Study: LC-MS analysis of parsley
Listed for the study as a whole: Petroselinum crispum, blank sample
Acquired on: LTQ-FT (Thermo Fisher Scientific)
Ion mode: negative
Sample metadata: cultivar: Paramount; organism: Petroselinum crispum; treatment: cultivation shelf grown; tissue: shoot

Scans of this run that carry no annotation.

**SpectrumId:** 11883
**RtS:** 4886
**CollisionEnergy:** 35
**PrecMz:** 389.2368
* [171.1582,4.8]
* [205.1832,7.8]
* [343.2256,5.4]
* [371.3247,100.0]
* [372.3484,16.0]
* [373.4061,16.1]
$$$$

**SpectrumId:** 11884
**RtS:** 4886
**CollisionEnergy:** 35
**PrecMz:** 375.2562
* [187.0910,4.3]
* [253.1887,7.4]
* [329.0760,18.2]
* [331.2404,10.9]
* [343.3663,10.0]
* [355.3964,5.7]
* [356.6564,13.3]
* [357.4163,100.0]
$$$$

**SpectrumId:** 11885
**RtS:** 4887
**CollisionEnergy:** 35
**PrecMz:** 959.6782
* [309.2595,42.8]
* [384.2593,22.4]
* [597.3282,30.0]
* [754.6039,29.7]
* [767.4306,100.0]
* [798.2565,41.5]
* [803.9283,35.9]
* [863.4944,24.1]
* [879.3918,28.1]
* [887.5130,31.0]
* [896.3705,58.4]
* [913.2869,46.9]
* [923.8417,30.2]
* [941.3915,18.9]
$$$$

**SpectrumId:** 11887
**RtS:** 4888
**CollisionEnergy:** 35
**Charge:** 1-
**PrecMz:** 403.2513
* [341.3855,25.8]
* [359.1727,100.0]
* [387.2950,59.9]
* [389.4753,6.2]
$$$$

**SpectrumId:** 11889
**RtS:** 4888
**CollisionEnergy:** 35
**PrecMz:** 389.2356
* [205.1116,7.2]
* [343.2307,6.6]
* [371.2984,100.0]
* [372.3332,12.1]
* [373.3468,10.3]
$$$$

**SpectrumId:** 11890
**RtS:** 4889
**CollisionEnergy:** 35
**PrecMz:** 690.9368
* [454.3740,48.2]
* [472.5433,100.0]
* [529.2168,40.4]
* [573.3587,44.8]
* [587.3094,67.5]
* [602.2645,32.6]
* [608.6893,42.9]
* [615.9594,49.7]
* [625.4312,32.6]
* [644.5186,48.8]
* [647.7756,46.9]
* [654.6368,59.8]
* [655.4677,36.6]
* [673.3934,92.5]
$$$$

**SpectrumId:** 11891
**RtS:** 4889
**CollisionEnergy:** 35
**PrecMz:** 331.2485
* [249.2562,9.3]
* [285.1197,5.3]
* [313.3523,100.0]
$$$$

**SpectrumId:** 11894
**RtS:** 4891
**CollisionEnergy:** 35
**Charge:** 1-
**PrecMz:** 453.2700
* [407.3358,100.0]
* [435.1891,5.1]
$$$$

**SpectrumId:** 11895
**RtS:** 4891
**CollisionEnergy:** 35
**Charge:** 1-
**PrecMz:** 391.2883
* [327.3478,10.3]
* [345.3265,100.0]
* [373.2152,39.3]
$$$$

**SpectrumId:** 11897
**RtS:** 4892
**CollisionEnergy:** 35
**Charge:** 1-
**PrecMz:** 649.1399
* [201.1523,15.0]
* [271.2484,6.6]
* [399.2532,7.7]
* [413.4526,8.0]
* [501.1684,14.0]
* [561.2524,9.0]
* [565.7952,6.4]
* [581.6523,8.2]
* [586.0460,9.3]
* [603.1753,22.3]
* [604.1649,7.6]
* [605.6316,28.7]
* [606.3451,100.0]
* [631.1616,12.6]
$$$$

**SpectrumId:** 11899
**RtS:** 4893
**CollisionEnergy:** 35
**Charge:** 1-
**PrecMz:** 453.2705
* [407.3407,100.0]
* [435.0923,4.2]
$$$$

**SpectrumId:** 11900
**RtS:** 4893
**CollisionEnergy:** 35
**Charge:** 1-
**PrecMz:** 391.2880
* [327.3015,11.9]
* [345.1709,100.0]
* [373.3289,34.7]
$$$$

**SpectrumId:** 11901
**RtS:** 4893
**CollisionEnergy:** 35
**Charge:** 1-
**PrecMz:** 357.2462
* [243.2496,4.2]
* [271.2874,6.7]
* [285.2411,6.6]
* [297.2328,5.0]
* [299.3703,4.0]
* [323.3103,13.3]
* [339.3087,100.0]
* [341.2552,12.3]
$$$$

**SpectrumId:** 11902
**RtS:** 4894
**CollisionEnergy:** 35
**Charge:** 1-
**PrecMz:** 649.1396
* [216.9730,4.4]
* [255.1895,4.9]
* [256.1479,5.6]
* [436.0869,5.9]
* [450.3720,6.7]
* [566.2709,4.5]
* [586.7609,5.9]
* [599.6976,6.3]
* [603.1072,9.7]
* [605.3135,23.6]
* [606.3287,100.0]
* [622.4141,6.4]
* [631.5017,8.7]
* [632.3757,15.2]
$$$$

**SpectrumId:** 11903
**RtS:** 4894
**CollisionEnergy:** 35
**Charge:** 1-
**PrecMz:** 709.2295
* [279.2287,9.4]
* [471.2516,100.0]
* [472.0073,4.2]
* [515.1044,63.0]
* [625.3452,7.0]
* [665.2165,8.4]
* [681.3561,6.2]
* [690.3122,5.9]
* [691.5258,19.1]
$$$$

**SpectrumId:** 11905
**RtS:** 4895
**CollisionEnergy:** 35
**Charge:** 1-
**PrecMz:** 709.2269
* [471.3429,100.0]
* [515.0978,74.9]
* [647.6318,6.8]
* [665.4406,4.2]
* [691.5380,15.0]
$$$$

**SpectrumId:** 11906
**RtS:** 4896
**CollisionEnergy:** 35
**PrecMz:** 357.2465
* [229.1533,4.1]
* [243.2096,4.8]
* [257.2291,5.4]
* [271.1562,4.6]
* [285.1804,6.8]
* [299.3339,4.6]
* [313.3388,4.5]
* [323.2556,15.7]
* [339.2931,100.0]
* [341.3128,10.5]
$$$$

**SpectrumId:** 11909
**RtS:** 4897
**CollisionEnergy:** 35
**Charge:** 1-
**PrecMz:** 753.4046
* [360.9215,50.1]
* [425.2803,35.7]
* [437.3094,31.3]
* [458.3066,63.3]
* [461.3074,46.9]
* [489.5978,30.3]
* [503.3802,45.7]
* [507.2592,34.9]
* [522.2717,30.2]
* [575.5979,60.7]
* [599.2768,73.6]
* [706.9512,80.0]
* [708.6617,83.8]
* [735.3814,100.0]
$$$$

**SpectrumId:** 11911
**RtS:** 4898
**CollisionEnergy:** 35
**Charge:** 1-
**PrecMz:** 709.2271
* [353.1718,6.1]
* [456.3618,5.7]
* [471.3424,100.0]
* [472.3807,78.2]
* [477.2437,4.4]
* [484.1780,5.1]
* [511.4968,4.2]
* [514.6185,7.8]
* [515.2194,60.6]
* [516.2219,64.5]
* [691.5349,8.2]
* [692.6060,9.9]
$$$$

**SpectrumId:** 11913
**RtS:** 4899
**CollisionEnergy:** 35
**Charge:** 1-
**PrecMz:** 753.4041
* [257.3106,27.6]
* [423.4047,44.2]
* [443.2319,59.9]
* [460.2473,24.2]
* [564.4307,33.0]
* [639.1125,36.5]
* [677.1275,22.9]
* [694.5025,69.5]
* [707.3022,100.0]
* [709.8917,55.0]
* [717.9783,21.0]
* [721.6507,45.7]
* [724.6912,36.9]
* [735.1192,64.5]
$$$$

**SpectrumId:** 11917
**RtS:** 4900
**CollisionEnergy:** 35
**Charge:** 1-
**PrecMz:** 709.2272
* [279.2589,7.5]
* [471.2549,61.7]
* [472.3474,100.0]
* [515.0764,79.3]
* [516.3150,57.1]
* [668.3624,4.2]
* [691.4927,6.1]
$$$$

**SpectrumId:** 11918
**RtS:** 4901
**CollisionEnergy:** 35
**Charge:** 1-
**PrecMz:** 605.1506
* [269.0862,100.0]
* [311.1926,5.0]
* [443.2736,5.6]
* [473.2510,42.0]
* [545.2180,34.6]
* [563.2875,62.2]
$$$$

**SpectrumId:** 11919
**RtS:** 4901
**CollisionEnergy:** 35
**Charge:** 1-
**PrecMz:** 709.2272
* [390.2073,8.2]
* [471.3383,34.5]
* [472.3098,100.0]
* [473.2606,89.7]
* [515.1489,28.6]
* [516.2130,65.6]
* [517.1281,97.5]
* [627.1255,12.2]
* [665.3040,8.2]
* [666.0661,16.9]
* [667.0287,8.1]
* [683.0532,9.4]
* [692.4885,23.4]
* [693.4244,10.7]
$$$$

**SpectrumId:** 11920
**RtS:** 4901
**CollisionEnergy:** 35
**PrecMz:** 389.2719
* [159.0036,4.3]
* [205.0070,8.5]
* [343.0845,11.0]
* [353.3142,4.8]
* [370.7624,12.1]
* [371.4394,100.0]
* [372.4319,16.9]
* [373.4518,11.6]
$$$$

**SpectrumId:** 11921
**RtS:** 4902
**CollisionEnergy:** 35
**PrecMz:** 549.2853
* [277.2664,11.5]
* [298.8194,14.2]
* [311.3888,9.0]
* [433.7710,8.3]
* [446.2234,8.5]
* [447.3876,10.2]
* [484.8670,23.1]
* [503.0323,20.4]
* [505.3795,20.5]
* [506.4584,12.8]
* [511.0580,30.4]
* [517.2316,10.9]
* [529.9440,32.7]
* [531.2894,100.0]
$$$$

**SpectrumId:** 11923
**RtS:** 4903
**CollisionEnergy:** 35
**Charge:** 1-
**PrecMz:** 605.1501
* [269.0538,100.0]
* [443.2405,7.8]
* [473.1974,26.2]
* [545.2822,33.3]
* [563.3062,47.5]
$$$$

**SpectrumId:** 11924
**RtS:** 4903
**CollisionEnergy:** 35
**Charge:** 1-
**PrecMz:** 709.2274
* [353.3772,6.8]
* [379.3517,6.0]
* [427.4918,5.9]
* [471.3605,60.4]
* [472.3568,97.6]
* [473.2709,100.0]
* [515.0360,55.5]
* [516.1814,98.9]
* [517.1667,86.1]
* [647.5535,8.1]
* [665.0035,5.6]
* [667.3637,7.9]
* [692.7112,12.9]
* [701.9713,13.0]
$$$$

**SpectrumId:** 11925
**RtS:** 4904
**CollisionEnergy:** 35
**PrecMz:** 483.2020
* [226.9078,30.7]
* [293.2872,100.0]
* [335.1148,69.5]
* [357.2098,12.3]
* [381.2682,25.1]
* [399.3824,10.2]
* [421.3256,20.9]
* [425.2144,26.0]
* [437.1462,28.8]
* [438.5295,18.1]
* [439.3562,34.0]
* [447.3449,43.6]
* [449.4117,50.8]
* [465.4028,46.7]
$$$$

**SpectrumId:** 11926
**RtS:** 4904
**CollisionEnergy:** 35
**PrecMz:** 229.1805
* [156.9385,11.5]
* [169.1863,7.2]
* [171.0577,70.0]
* [185.0676,29.3]
* [193.0779,4.1]
* [201.1243,18.0]
* [209.0521,18.6]
* [210.9763,100.0]
* [213.1447,5.4]
$$$$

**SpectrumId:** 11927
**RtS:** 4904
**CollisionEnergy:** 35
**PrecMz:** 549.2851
* [267.2698,41.7]
* [271.0931,48.5]
* [273.2808,26.1]
* [345.1133,28.7]
* [381.0229,42.5]
* [465.0134,35.7]
* [491.2669,23.0]
* [503.3079,42.7]
* [504.3525,67.8]
* [505.3983,47.8]
* [507.5230,59.2]
* [521.1647,32.5]
* [530.9019,100.0]
* [531.6035,38.2]
$$$$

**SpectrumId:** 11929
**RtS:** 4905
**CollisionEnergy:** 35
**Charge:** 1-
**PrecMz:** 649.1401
* [567.3462,4.2]
* [573.7378,5.2]
* [589.3904,4.2]
* [601.9763,4.9]
* [602.8919,4.7]
* [605.2733,100.0]
* [613.7357,4.4]
* [631.2526,4.9]
$$$$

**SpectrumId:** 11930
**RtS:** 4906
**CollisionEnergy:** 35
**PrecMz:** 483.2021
* [293.3475,100.0]
* [335.2721,73.4]
* [381.3248,11.3]
* [420.3766,19.9]
* [429.3219,10.2]
* [436.1967,10.0]
* [437.0735,15.1]
* [439.2257,25.2]
* [444.7569,21.4]
* [446.3465,11.0]
* [448.2267,9.1]
* [451.2440,16.1]
* [464.3866,21.3]
* [465.4032,21.6]
$$$$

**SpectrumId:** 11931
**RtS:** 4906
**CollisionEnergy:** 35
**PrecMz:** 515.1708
* [193.0061,69.3]
* [297.7111,9.3]
* [347.2040,12.4]
* [351.2407,8.9]
* [362.0897,9.7]
* [452.9845,14.1]
* [456.4104,27.7]
* [471.2606,100.0]
* [479.4002,11.8]
* [487.5305,22.2]
* [493.3842,17.2]
* [496.8158,18.3]
* [497.6006,35.6]
* [500.5418,10.8]
$$$$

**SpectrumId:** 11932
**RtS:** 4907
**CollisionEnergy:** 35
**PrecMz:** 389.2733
* [205.1931,5.5]
* [343.2018,15.2]
* [371.3367,100.0]
* [372.3569,16.4]
* [373.2562,7.0]
$$$$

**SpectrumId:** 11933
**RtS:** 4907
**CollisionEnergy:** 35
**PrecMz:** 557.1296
* [269.2961,11.3]
* [357.3746,10.7]
* [361.9534,6.7]
* [425.3687,5.7]
* [465.2219,19.5]
* [479.2635,15.3]
* [486.3104,18.6]
* [488.1294,6.5]
* [492.5770,6.7]
* [494.3840,10.5]
* [513.3331,100.0]
* [522.2697,27.2]
* [523.1453,11.9]
* [539.4587,51.5]
$$$$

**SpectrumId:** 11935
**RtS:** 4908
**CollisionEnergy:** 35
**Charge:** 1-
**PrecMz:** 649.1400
* [465.4331,6.0]
* [505.1320,5.3]
* [561.5351,5.0]
* [605.1993,100.0]
* [612.7394,5.0]
* [613.5206,6.0]
* [617.3765,6.2]
* [620.2470,7.2]
* [630.9832,11.2]
* [631.6215,11.5]
$$$$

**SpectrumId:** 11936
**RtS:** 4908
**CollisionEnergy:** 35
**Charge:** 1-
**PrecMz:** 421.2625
* [325.3397,86.3]
* [329.0552,31.3]
* [339.3067,100.0]
* [341.2029,26.4]
* [351.2671,14.8]
* [353.4141,10.2]
* [356.7584,17.4]
* [361.2536,8.1]
* [375.0578,59.5]
* [377.1856,8.7]
* [389.3237,8.9]
* [403.2280,32.4]
* [405.2794,22.4]
* [407.2997,20.9]
$$$$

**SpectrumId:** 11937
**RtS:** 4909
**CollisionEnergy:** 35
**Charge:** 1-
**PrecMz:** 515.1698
* [193.1178,61.1]
* [246.7245,4.9]
* [258.2353,5.9]
* [284.2857,17.3]
* [307.1946,5.4]
* [409.1058,5.1]
* [439.3802,4.1]
* [453.4893,10.1]
* [469.3009,47.4]
* [471.3074,100.0]
* [483.2479,14.6]
* [497.1287,33.3]
* [497.7512,11.2]
$$$$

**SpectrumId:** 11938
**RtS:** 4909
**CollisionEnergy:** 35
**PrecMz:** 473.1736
* [161.0875,12.9]
* [173.1463,10.8]
* [232.9749,13.9]
* [269.2177,100.0]
* [305.2825,30.7]
* [311.1688,17.3]
* [413.2062,14.9]
* [426.3966,14.6]
* [427.2146,22.9]
* [429.2510,54.0]
* [436.3598,20.4]
* [437.4301,11.0]
* [455.4455,21.3]
* [457.3545,43.5]
$$$$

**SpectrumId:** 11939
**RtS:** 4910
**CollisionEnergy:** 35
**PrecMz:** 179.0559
* [86.8927,4.2]
* [117.1313,16.1]
* [122.9659,4.5]
* [130.9138,10.4]
* [135.0158,6.0]
* [140.8412,7.2]
* [143.1296,7.0]
* [158.9403,9.8]
* [160.9979,93.3]
* [163.9940,100.0]
$$$$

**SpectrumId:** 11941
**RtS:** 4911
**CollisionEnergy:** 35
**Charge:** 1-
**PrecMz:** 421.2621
* [147.8388,7.0]
* [227.1121,14.4]
* [303.3693,7.4]
* [323.2851,19.1]
* [325.3039,83.7]
* [329.0839,15.7]
* [333.2734,8.9]
* [339.3260,100.0]
* [343.3213,23.7]
* [353.3761,10.0]
* [375.2890,79.7]
* [377.0938,20.7]
* [377.8884,12.0]
* [385.7839,9.8]
$$$$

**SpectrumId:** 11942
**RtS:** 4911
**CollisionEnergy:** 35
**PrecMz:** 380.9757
* [169.1285,36.5]
* [231.0252,31.1]
* [321.0899,37.8]
* [323.1672,12.6]
* [336.3803,13.3]
* [337.0487,24.2]
* [338.2785,13.6]
* [339.2955,32.6]
* [342.3483,13.9]
* [345.0215,11.9]
* [353.3171,16.4]
* [361.2367,30.5]
* [362.4027,21.6]
* [363.3880,100.0]
$$$$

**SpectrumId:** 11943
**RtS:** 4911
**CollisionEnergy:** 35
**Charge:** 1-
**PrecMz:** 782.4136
* [236.1579,27.0]
* [452.4073,16.4]
* [483.4521,11.0]
* [506.5273,35.0]
* [516.3242,31.6]
* [550.2712,14.8]
* [568.5311,14.3]
* [598.0642,15.4]
* [736.0989,12.9]
* [738.5868,84.4]
* [748.0683,13.7]
* [748.6750,100.0]
* [762.1783,12.3]
* [765.3571,21.5]
$$$$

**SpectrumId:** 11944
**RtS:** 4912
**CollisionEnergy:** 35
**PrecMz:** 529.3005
* [204.2492,17.1]
* [270.9943,34.2]
* [282.8350,16.4]
* [341.6956,17.8]
* [381.2399,19.1]
* [459.0860,23.5]
* [483.2026,57.7]
* [488.4010,27.8]
* [490.7385,47.6]
* [497.1789,20.9]
* [510.7703,52.1]
* [511.8850,100.0]
* [515.7487,37.3]
* [523.1824,43.1]
$$$$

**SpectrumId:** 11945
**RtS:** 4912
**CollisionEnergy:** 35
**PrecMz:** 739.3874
* [279.3507,79.2]
* [379.4227,20.4]
* [453.3094,39.4]
* [461.3510,44.8]
* [467.4875,26.7]
* [554.5624,100.0]
* [567.5187,50.8]
* [584.8850,28.7]
* [631.4725,29.2]
* [655.3389,21.6]
* [693.2788,24.7]
* [694.9490,50.8]
* [721.1307,29.7]
* [721.7985,33.9]
$$$$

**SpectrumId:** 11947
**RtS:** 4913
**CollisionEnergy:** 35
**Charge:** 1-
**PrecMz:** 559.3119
* [253.1859,8.3]
* [277.2406,81.1]
* [513.1201,100.0]
$$$$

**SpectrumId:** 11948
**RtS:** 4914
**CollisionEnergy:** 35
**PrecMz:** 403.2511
* [152.9229,100.0]
* [171.0975,6.7]
* [339.3326,59.5]
* [357.1435,62.6]
* [359.4108,5.0]
* [385.3451,26.5]
$$$$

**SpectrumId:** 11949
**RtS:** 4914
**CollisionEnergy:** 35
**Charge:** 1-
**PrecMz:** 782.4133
* [234.0774,8.2]
* [236.2181,61.4]
* [249.1875,25.7]
* [253.2926,12.8]
* [498.3884,7.6]
* [516.4094,41.7]
* [550.3503,8.8]
* [624.4481,6.4]
* [695.2729,15.8]
* [736.4905,11.5]
* [738.3000,39.3]
* [748.3147,100.0]
* [763.5882,11.8]
* [765.7960,7.9]
$$$$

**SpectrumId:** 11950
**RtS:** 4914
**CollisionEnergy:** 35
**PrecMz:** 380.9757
* [118.9004,35.5]
* [168.9746,45.8]
* [231.0556,42.0]
* [249.2253,25.8]
* [295.3529,36.5]
* [297.0861,24.8]
* [299.2862,25.8]
* [321.3808,34.0]
* [335.0438,58.1]
* [337.0269,25.5]
* [339.3752,35.4]
* [361.0465,31.3]
* [362.1924,32.1]
* [363.2348,100.0]
$$$$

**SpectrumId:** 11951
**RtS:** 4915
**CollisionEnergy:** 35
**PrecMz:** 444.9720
* [381.1170,100.0]
$$$$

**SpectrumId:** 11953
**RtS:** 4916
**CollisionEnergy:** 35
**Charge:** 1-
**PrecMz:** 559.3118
* [252.9514,7.0]
* [277.3404,100.0]
* [513.2271,93.8]
* [523.2617,4.1]
$$$$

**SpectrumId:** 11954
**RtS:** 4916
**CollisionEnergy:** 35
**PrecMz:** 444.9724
* [381.0278,100.0]
$$$$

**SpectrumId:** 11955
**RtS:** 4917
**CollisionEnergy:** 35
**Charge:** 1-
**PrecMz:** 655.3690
* [187.0268,5.7]
* [249.1496,4.7]
* [405.3936,23.5]
* [423.3615,100.0]
* [636.8467,5.4]
$$$$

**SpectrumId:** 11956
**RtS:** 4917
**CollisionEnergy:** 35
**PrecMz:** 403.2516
* [152.9727,100.0]
* [171.1164,4.2]
* [339.3340,39.6]
* [357.1862,34.2]
* [385.3586,11.3]
* [387.6954,7.9]
$$$$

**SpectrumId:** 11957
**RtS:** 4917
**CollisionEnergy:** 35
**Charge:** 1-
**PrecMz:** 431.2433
* [145.0198,100.0]
* [163.0725,6.8]
* [268.9440,5.9]
* [385.2475,10.6]
* [387.3473,4.6]
$$$$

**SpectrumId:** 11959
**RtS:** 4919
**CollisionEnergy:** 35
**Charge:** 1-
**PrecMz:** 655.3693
* [187.2012,5.1]
* [249.1924,11.6]
* [405.2540,36.3]
* [423.2782,100.0]
* [637.5196,4.6]
$$$$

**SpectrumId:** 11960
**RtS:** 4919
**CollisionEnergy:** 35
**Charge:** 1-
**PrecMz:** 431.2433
* [145.0134,100.0]
* [269.0606,4.4]
* [385.1608,8.3]
* [413.2784,5.8]
$$$$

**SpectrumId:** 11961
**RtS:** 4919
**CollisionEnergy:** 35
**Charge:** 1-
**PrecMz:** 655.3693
* [187.2155,9.1]
* [249.2812,5.2]
* [405.3444,21.2]
* [406.4598,21.5]
* [423.2581,100.0]
* [424.3288,59.9]
* [527.7784,4.2]
* [610.0652,5.9]
* [637.6660,5.3]
$$$$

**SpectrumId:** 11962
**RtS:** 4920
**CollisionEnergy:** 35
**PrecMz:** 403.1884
* [152.9796,100.0]
* [171.0708,6.4]
* [339.3253,26.9]
* [357.1627,25.2]
* [385.2527,7.2]
$$$$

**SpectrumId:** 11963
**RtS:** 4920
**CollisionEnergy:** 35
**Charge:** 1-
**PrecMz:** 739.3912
* [258.1513,38.4]
* [279.3275,95.0]
* [301.2822,26.2]
* [469.7059,26.2]
* [539.5363,26.8]
* [571.5237,43.3]
* [655.5521,100.0]
* [684.1746,21.8]
* [693.2222,76.3]
* [693.8967,27.6]
* [695.1517,75.7]
* [711.4293,39.2]
* [720.4126,22.9]
* [721.2652,62.1]
$$$$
